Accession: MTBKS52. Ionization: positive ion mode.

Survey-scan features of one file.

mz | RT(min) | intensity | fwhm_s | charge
430.009 | 5.78 | 1.7e1 | 5 | -
115.968 | 5.78 | 1.8e1 | 6 | -
241.892 | 5.78 | 9.1e0 | 4 | -
159.971 | 5.80 | 1.4e1 | 8 | -
158.007 | 5.81 | 2.6e1 | 5 | -
468.236 | 5.83 | 3.0e1 | 4 | -
111.986 | 5.83 | 2.0e1 | 14 | -
145.931 | 5.83 | 1.3e1 | 9 | -
141.964 | 5.84 | 3.9e1 | 12 | -
227.034 | 5.86 | 2.1e1 | 2 | -
115.971 | 5.86 | 1.6e1 | 11 | -
102.020 | 5.88 | 1.4e1 | 7 | -
139.989 | 5.88 | 1.1e1 | 8 | -
233.987 | 5.89 | 1.8e1 | 3 | -
169.977 | 5.89 | 1.7e1 | 8 | -
139.043 | 5.90 | 3.1e1 | 3 | -
121.034 | 5.90 | 1.7e1 | 4 | -
114.972 | 5.91 | 1.4e1 | 6 | -
156.973 | 5.91 | 9.1e0 | 4 | -
527.164 | 5.92 | 1.3e1 | 3 | -
341.144 | 5.94 | 2.4e1 | 3 | -
689.217 | 5.94 | 1.4e1 | 7 | -
143.041 | 5.95 | 1.0e1 | 6 | -
154.997 | 5.96 | 1.3e1 | 7 | -
130.012 | 5.97 | 1.3e1 | 4 | -
102.014 | 6.00 | 1.3e1 | 6 | -
139.992 | 6.04 | 1.2e1 | 4 | -
700.206 | 6.05 | 1.6e1 | 4 | -
117.963 | 6.05 | 8.9e0 | 3 | -
775.225 | 6.06 | 3.1e1 | 4 | -
111.524 | 6.06 | 9.1e0 | 5 | -
143.964 | 6.06 | 9.1e0 | 10 | -
149.957 | 6.06 | 8.8e0 | 13 | -
112.963 | 6.07 | 1.4e1 | 12 | -
660.228 | 6.08 | 1.7e1 | 3 | -
158.007 | 6.09 | 3.0e1 | 40 | -
172.003 | 6.09 | 1.3e1 | 3 | -
139.996 | 6.09 | 1.1e1 | 4 | -
331.089 | 6.10 | 1.5e1 | 4 | -
761.195 | 6.10 | 1.5e1 | 3 | -
169.976 | 6.10 | 1.2e1 | 5 | -
671.195 | 6.11 | 2.5e1 | 3 | -
111.987 | 6.11 | 2.4e1 | 5 | -
156.970 | 6.11 | 1.1e1 | 7 | -
128.954 | 6.12 | 4.9e1 | 2 | -
171.997 | 6.12 | 1.4e1 | 4 | -
211.141 | 6.13 | 1.4e1 | 6 | -
145.937 | 6.13 | 1.1e1 | 4 | -
629.130 | 6.14 | 1.7e1 | 4 | -
159.973 | 6.14 | 1.3e1 | 9 | -
130.012 | 6.15 | 2.4e1 | 3 | -
154.998 | 6.16 | 1.4e1 | 7 | -
110.019 | 6.20 | 2.5e1 | 14 | -
102.014 | 6.20 | 1.1e1 | 7 | -
823.361 | 6.22 | 2.8e1 | 4 | -
823.342 | 6.22 | 3.2e1 | 5 | -
557.167 | 6.23 | 3.4e1 | 4 | -
169.977 | 6.24 | 1.6e1 | 6 | -
111.987 | 6.25 | 2.1e1 | 6 | -
112.963 | 6.25 | 1.4e1 | 9 | -
115.077 | 6.25 | 9.1e0 | 3 | -
159.968 | 6.27 | 1.7e1 | 8 | -
100.510 | 6.27 | 1.6e1 | 4 | -
689.220 | 6.28 | 3.4e1 | 4 | -
430.136 | 6.31 | 2.9e1 | 3 | 1
110.021 | 6.32 | 2.0e1 | 4 | -
102.017 | 6.32 | 1.5e1 | 5 | -
161.135 | 6.32 | 1.2e1 | 4 | -
100.510 | 6.33 | 1.6e1 | 25 | -
141.963 | 6.34 | 4.3e1 | 20 | -
669.192 | 6.34 | 2.4e1 | 4 | -
115.969 | 6.34 | 1.7e1 | 10 | -
114.976 | 6.34 | 1.6e1 | 5 | -
130.011 | 6.34 | 1.2e1 | 5 | -
156.977 | 6.34 | 1.1e1 | 5 | -
111.522 | 6.35 | 8.1e0 | 5 | -
112.020 | 6.36 | 2.8e1 | 6 | -
442.267 | 6.36 | 1.8e1 | 5 | -
111.987 | 6.37 | 2.3e1 | 3 | -
117.935 | 6.38 | 9.1e0 | 8 | -
139.992 | 6.38 | 1.3e1 | 7 | -
824.299 | 6.39 | 2.1e1 | 3 | -
110.019 | 6.39 | 2.0e1 | 12 | -
145.932 | 6.39 | 9.9e0 | 4 | -
113.016 | 6.39 | 9.1e0 | 4 | -
547.293 | 6.40 | 3.1e1 | 4 | -
874.185 | 6.40 | 3.1e1 | 4 | -
810.294 | 6.40 | 1.7e1 | 3 | -
255.218 | 6.41 | 1.9e1 | 5 | -
817.218 | 6.41 | 1.3e1 | 4 | -
778.250 | 6.42 | 3.1e1 | 4 | -
241.891 | 6.43 | 1.0e1 | 6 | -
111.985 | 6.44 | 2.7e1 | 4 | -
159.972 | 6.44 | 1.5e1 | 3 | -
145.935 | 6.46 | 1.5e1 | 11 | -
419.100 | 6.47 | 2.8e1 | 6 | -
115.965 | 6.47 | 1.5e1 | 8 | -
117.938 | 6.48 | 1.0e1 | 4 | -
184.989 | 6.49 | 1.1e1 | 3 | -
139.988 | 6.50 | 1.0e1 | 5 | -
258.887 | 6.50 | 8.1e0 | 5 | -
275.896 | 6.51 | 9.1e0 | 5 | -
112.964 | 6.52 | 1.9e1 | 4 | -
141.001 | 6.52 | 1.0e1 | 7 | -
143.042 | 6.54 | 1.0e1 | 6 | -
100.512 | 6.55 | 1.2e1 | 5 | -
169.985 | 6.57 | 1.6e1 | 5 | -
186.962 | 6.58 | 4.9e1 | 29 | -
141.968 | 6.58 | 3.1e1 | 2 | -
112.960 | 6.59 | 1.3e1 | 6 | -
115.971 | 6.60 | 1.6e1 | 7 | -
130.012 | 6.60 | 1.5e1 | 14 | -
801.291 | 6.61 | 9.1e0 | 3 | -
102.014 | 6.61 | 8.3e0 | 5 | -
154.997 | 6.62 | 1.4e1 | 7 | -
126.962 | 6.63 | 1.1e1 | 5 | -
172.000 | 6.64 | 1.4e1 | 8 | -
143.046 | 6.64 | 8.1e0 | 6 | -
141.963 | 6.67 | 3.7e1 | 8 | -
169.979 | 6.67 | 1.6e1 | 4 | -
111.988 | 6.71 | 2.6e1 | 25 | -
158.005 | 6.73 | 3.0e1 | 6 | -
557.164 | 6.73 | 1.0e1 | 5 | -
110.018 | 6.75 | 1.8e1 | 5 | -
139.993 | 6.75 | 1.5e1 | 6 | -
182.981 | 6.75 | 1.4e1 | 4 | -
159.968 | 6.75 | 1.1e1 | 5 | -
102.012 | 6.76 | 1.0e1 | 4 | -
156.968 | 6.78 | 1.2e1 | 8 | -
159.966 | 6.80 | 1.3e1 | 5 | -
154.997 | 6.81 | 1.8e1 | 4 | -
169.982 | 6.81 | 1.7e1 | 3 | -
114.975 | 6.81 | 1.5e1 | 4 | -
186.963 | 6.82 | 4.9e1 | 15 | -
130.011 | 6.82 | 1.7e1 | 6 | -
158.007 | 6.85 | 2.7e1 | 8 | -
156.976 | 6.85 | 1.1e1 | 4 | -
199.994 | 6.86 | 9.1e0 | 5 | -
171.999 | 6.87 | 1.4e1 | 10 | -
141.967 | 6.88 | 3.7e1 | 6 | -
156.980 | 6.88 | 2.1e1 | 5 | -
182.988 | 6.89 | 1.2e1 | 5 | -
143.966 | 6.89 | 1.2e1 | 5 | -
143.044 | 6.89 | 9.0e0 | 6 | -
113.017 | 6.92 | 9.6e0 | 6 | -
159.974 | 6.93 | 1.5e1 | 5 | -
111.524 | 6.94 | 1.4e1 | 17 | -
241.894 | 6.97 | 1.4e1 | 7 | -
141.964 | 6.98 | 4.5e1 | 31 | -
158.004 | 6.98 | 2.2e1 | 10 | -
117.962 | 6.98 | 1.0e1 | 8 | -
599.311 | 6.99 | 3.0e1 | 6 | -
169.984 | 6.99 | 2.1e1 | 6 | -
497.152 | 7.00 | 3.2e1 | 5 | -
557.176 | 7.00 | 2.6e1 | 5 | -
258.901 | 7.00 | 9.1e0 | 4 | -
491.154 | 7.00 | 9.1e0 | 3 | -
114.976 | 7.00 | 9.0e0 | 3 | -
498.148 | 7.01 | 1.0e1 | 3 | -
156.975 | 7.04 | 1.3e1 | 7 | -
159.971 | 7.04 | 1.4e1 | 4 | -
430.016 | 7.05 | 2.0e1 | 4 | -
158.010 | 7.06 | 3.0e1 | 9 | -
130.012 | 7.06 | 1.5e1 | 4 | -
330.083 | 7.07 | 1.7e1 | 6 | -
143.964 | 7.09 | 1.1e1 | 6 | -
115.971 | 7.10 | 1.8e1 | 3 | -
361.276 | 7.14 | 1.4e1 | 3 | -
107.087 | 7.14 | 1.2e1 | 3 | -
112.958 | 7.14 | 1.2e1 | 5 | -
386.149 | 7.14 | 1.2e1 | 5 | -
712.389 | 7.15 | 4.7e1 | 4 | -
385.160 | 7.15 | 4.5e1 | 5 | -
681.431 | 7.15 | 2.3e1 | 4 | -
301.078 | 7.15 | 2.1e1 | 4 | -
172.000 | 7.15 | 1.7e1 | 4 | -
135.121 | 7.15 | 1.5e1 | 6 | -
149.137 | 7.15 | 4.9e1 | 7 | -
360.285 | 7.15 | 3.9e1 | 6 | -
307.094 | 7.15 | 3.5e1 | 7 | 1
257.198 | 7.15 | 2.5e1 | 6 | -
235.173 | 7.15 | 2.1e1 | 4 | -
133.108 | 7.15 | 1.3e1 | 5 | -
382.161 | 7.15 | 1.2e1 | 4 | -
487.340 | 7.15 | 1.2e1 | 5 | -
177.135 | 7.16 | 2.6e1 | 4 | -
681.418 | 7.16 | 2.1e1 | 6 | -
159.118 | 7.16 | 2.1e1 | 5 | -
130.011 | 7.16 | 1.1e1 | 5 | -
557.170 | 7.18 | 3.1e1 | 6 | -
213.155 | 7.19 | 2.5e1 | 4 | 1
708.381 | 7.19 | 1.2e1 | 4 | 1
117.965 | 7.20 | 9.1e0 | 2 | -
130.015 | 7.20 | 1.2e1 | 4 | -
497.157 | 7.21 | 2.2e1 | 4 | -
111.985 | 7.22 | 2.3e1 | 7 | -
169.985 | 7.22 | 2.3e1 | 8 | -
100.511 | 7.22 | 1.6e1 | 7 | -
297.231 | 7.22 | 1.3e1 | 6 | -
675.240 | 7.22 | 1.1e1 | 5 | -
